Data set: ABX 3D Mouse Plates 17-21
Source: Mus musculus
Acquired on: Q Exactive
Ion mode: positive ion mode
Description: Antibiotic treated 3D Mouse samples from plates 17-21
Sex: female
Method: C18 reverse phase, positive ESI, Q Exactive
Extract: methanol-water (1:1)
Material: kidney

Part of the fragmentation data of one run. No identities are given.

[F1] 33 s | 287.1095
70.0653 43
141.1018 5
255.0836 79
269.0994 8
287.1093 100

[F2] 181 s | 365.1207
220.0096 100
236.1732 5
276.0721 87
327.1333 5

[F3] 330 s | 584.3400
86.0965 12
104.1071 17
184.0733 100

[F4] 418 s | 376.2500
184.0740 19
334.7185 9
335.1920 9
353.2007 45
376.2533 100

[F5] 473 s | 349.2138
137.1310 100
142.0013 97

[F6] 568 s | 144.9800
62.9295 19
103.9555 11
121.9662 100

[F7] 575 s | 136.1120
121.0889 8
136.1121 100

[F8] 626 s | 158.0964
52.0527 5
70.0152 6
117.9598 12
119.8892 5
158.0963 100

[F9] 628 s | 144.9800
62.9294 21
103.9555 13
121.9660 100
144.9819 4

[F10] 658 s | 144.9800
62.9295 18
103.9556 12
121.9661 100

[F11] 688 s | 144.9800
62.9294 20
103.9555 11
121.9661 100
